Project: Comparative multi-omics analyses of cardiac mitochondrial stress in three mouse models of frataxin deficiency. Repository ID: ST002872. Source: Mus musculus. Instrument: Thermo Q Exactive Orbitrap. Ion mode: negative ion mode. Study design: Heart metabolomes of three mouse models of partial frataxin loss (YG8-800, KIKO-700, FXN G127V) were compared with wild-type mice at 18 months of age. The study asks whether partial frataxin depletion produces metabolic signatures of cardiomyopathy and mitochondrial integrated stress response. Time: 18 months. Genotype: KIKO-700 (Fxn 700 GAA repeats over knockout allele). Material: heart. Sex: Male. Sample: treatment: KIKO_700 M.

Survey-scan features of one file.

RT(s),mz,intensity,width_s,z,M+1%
469,89.024,1.7e6,10,-,-
469,117.019,1.3e6,41,-,-
469,178.018,1.1e6,13,1,6
469,173.009,3.0e5,66,-,-
475,89.024,2.7e7,4,-,-
475,243.062,1.6e5,15,1,9
481,89.002,5.7e5,5,-,-
481,89.046,5.2e5,7,-,-
482,187.042,7.4e6,20,1,6
482,186.045,1.9e6,20,1,7
482,89.003,5.9e5,15,-,-
482,112.999,3.5e5,177,-,-
482,89.015,2.1e5,16,-,-
483,112.052,1.4e6,11,-,-
483,89.047,7.5e5,9,-,-
483,221.012,3.7e5,15,1,5
484,307.035,3.0e5,15,1,16
484,261.046,2.4e5,21,-,-
484,89.033,2.3e5,10,-,-
484,89.014,1.9e5,12,-,-
484,89.016,1.9e5,11,-,-
485,201.038,1.3e6,17,-,-
485,277.024,3.6e5,21,-,-
487,179.056,8.5e5,16,-,-
487,247.013,4.9e5,26,1,10
487,231.036,2.4e5,29,-,-
488,89.024,3.1e8,6,1,4
488,71.014,2.0e5,21,-,-
488,291.057,1.6e5,16,-,-
489,171.027,8.6e5,25,-,-
490,125.001,3.4e5,17,-,-
492,89.024,3.0e8,11,1,4
493,117.019,1.3e6,32,-,-
493,87.009,8.7e5,80,-,-
493,130.087,5.4e5,16,-,-
493,115.021,1.5e5,23,-,-
494,122.025,2.1e5,30,-,-
495,99.009,2.8e5,145,-,-
495,142.998,2.0e5,20,-,-
497,165.077,5.1e5,12,1,7
497,182.049,1.6e5,14,-,-
499,112.052,1.5e6,36,-,-
499,129.019,6.7e5,48,-,-
499,151.026,2.9e5,5,-,-
501,116.072,4.5e6,16,1,5
503,130.087,5.2e5,12,-,-
504,109.004,3.6e6,142,-,-
504,254.015,1.8e6,27,1,7
504,151.015,1.5e6,130,-,-
504,253.031,1.7e5,37,-,-
505,114.056,1.4e6,15,1,5
505,236.004,5.8e5,31,1,6
505,282.084,4.2e5,15,-,-
506,89.027,7.1e5,9,-,-
509,88.004,9.0e5,11,-,-
510,89.002,2.8e5,16,-,-
510,219.977,2.2e5,22,-,-
511,146.966,2.2e6,22,-,-
513,89.024,6.6e7,14,-,-
513,151.026,3.2e6,11,1,6
513,112.986,4.8e5,16,-,-
514,214.022,5.2e5,21,-,-
514,222.135,2.3e5,15,1,11
515,128.035,3.8e6,124,-,-
515,287.161,4.4e5,14,1,15
515,112.999,3.2e5,9,-,-
516,117.019,1.2e6,7,-,-
518,89.047,1.7e5,4,-,-
522,129.019,4.7e5,5,-,-
522,122.025,2.0e5,26,-,-
524,92.975,2.6e5,268,-,-
524,143.991,1.7e5,31,-,-
525,89.024,4.1e7,15,1,0
525,90.028,1.4e6,35,-,-
527,223.093,3.0e5,11,1,6
529,155.002,1.9e5,94,-,-
530,220.119,5.4e6,15,1,10
530,381.224,1.7e5,11,1,18
531,146.082,2.4e6,15,1,6
531,130.087,4.5e5,100,-,-
531,142.998,1.9e5,17,1,8
534,196.074,2.0e5,15,1,9
535,173.009,2.4e5,27,1,8
535,208.986,2.2e5,17,1,9
536,146.046,6.2e5,15,1,7
536,199.072,1.7e5,14,1,12
537,119.035,3.1e6,134,-,-
537,129.019,7.8e5,36,-,-
537,222.135,6.0e5,9,1,8
538,89.024,3.2e7,6,-,-
538,180.067,1.3e6,15,1,10
542,180.088,3.7e6,19,1,7
542,217.003,2.3e6,86,1,7
542,226.996,8.9e5,22,1,7
542,96.970,2.5e5,58,-,-
543,201.025,1.3e6,84,-,-
545,299.006,2.4e5,45,1,10
545,203.023,1.9e5,78,-,-
546,146.966,3.9e5,42,-,-
548,189.040,1.1e6,15,1,7
548,102.020,5.2e5,19,1,4
548,174.992,1.9e5,47,-,-
550,89.024,2.6e7,14,-,-
550,124.991,2.9e6,15,1,2
550,126.905,2.1e5,25,-,-
551,283.028,1.5e5,46,-,-
556,89.024,2.2e7,12,-,-
558,157.037,9.8e5,10,-,-
561,75.009,7.8e5,133,-,-
561,89.022,1.5e5,41,-,-
564,129.019,5.4e5,8,-,-
565,217.048,2.0e5,20,1,8
566,181.072,4.0e5,17,1,7
571,112.052,1.4e6,56,-,-
574,181.029,3.8e5,14,-,-
578,117.019,1.3e6,61,-,-
578,129.019,6.8e5,12,-,-
578,122.025,2.0e5,18,-,-
579,155.002,2.4e5,45,-,-
581,784.149,2.1e5,12,1,29
582,215.033,6.4e5,13,1,6
583,252.066,2.7e5,14,1,8
583,242.052,2.6e5,14,1,8
584,89.024,1.4e7,15,-,-
584,88.040,1.1e6,4,-,-
584,208.083,2.2e5,9,-,-
586,113.024,1.7e5,56,1,8
586,215.040,1.7e5,6,-,-
586,188.021,1.6e5,8,-,-
588,283.113,8.1e5,27,1,10
589,139.984,3.3e5,6,1,16
591,316.116,1.2e6,13,1,12
591,130.051,7.3e5,12,1,6
591,112.999,3.4e5,76,-,-
591,242.080,2.5e5,15,1,7
591,239.115,2.2e5,12,1,12
592,105.019,7.1e5,9,-,-
593,387.165,4.9e5,13,1,13
593,139.984,4.1e5,11,-,-
593,212.065,3.2e5,33,1,9
593,302.055,1.5e5,12,-,-
594,310.126,3.7e5,23,1,11
594,654.340,3.5e5,17,1,25
594,130.057,2.8e5,8,-,-
596,117.019,1.3e6,17,-,-
596,392.201,9.4e5,14,1,14
596,785.408,2.4e5,18,1,35
597,130.062,4.4e7,17,1,0
597,89.024,1.4e7,10,-,-
597,261.131,2.5e6,14,1,9
597,131.065,2.0e6,17,1,2
597,87.009,4.9e5,27,-,-
597,131.059,4.7e5,17,1,5
597,166.039,3.4e5,17,-,-
597,107.996,1.9e5,23,-,-
598,88.040,3.0e7,5,1,3
598,131.046,2.9e5,11,-,-
598,523.270,1.8e5,17,1,24
599,112.986,5.3e5,102,-,-
599,130.057,2.7e5,14,-,-
599,130.066,2.4e5,17,-,-
600,88.040,3.0e7,10,1,3
600,135.030,9.4e5,5,-,-
600,209.030,1.6e5,34,-,-
602,112.052,1.8e7,8,-,-
602,130.023,1.8e5,10,-,-
602,137.986,1.5e5,34,-,-
604,88.040,2.8e7,5,-,-
604,118.051,9.2e6,13,1,5
605,125.018,9.0e5,17,1,3
605,228.081,5.0e5,17,1,10
605,112.055,1.7e5,38,-,-
606,88.040,2.3e7,5,1,0
606,154.062,1.3e7,15,1,7
606,110.036,4.5e5,23,1,5
606,334.125,3.0e5,13,1,12
606,113.049,2.5e5,30,-,-
608,112.052,2.1e7,32,1,5
608,89.024,1.2e7,15,-,-
608,126.031,1.0e6,44,1,5
608,298.114,5.0e5,13,1,13
609,117.019,1.3e6,13,-,-
609,103.040,4.8e5,18,-,-
609,116.072,3.7e5,94,-,-
609,143.035,2.6e5,588,1,8
609,367.105,1.9e5,12,-,-
609,309.132,1.5e5,11,1,13
610,89.044,9.1e5,12,-,-
610,179.056,4.8e5,42,1,9
610,307.113,2.0e5,9,1,11
611,287.052,2.0e5,12,-,-
612,129.019,8.0e5,40,-,-
612,215.033,6.7e5,11,1,7
614,245.043,5.3e6,10,1,7
614,226.996,2.1e5,11,-,-
614,242.052,1.7e5,13,-,-
614,122.976,1.5e5,61,-,-
615,124.007,2.2e6,4,-,-
617,89.024,1.0e7,8,-,-
617,108.012,9.2e5,7,1,3
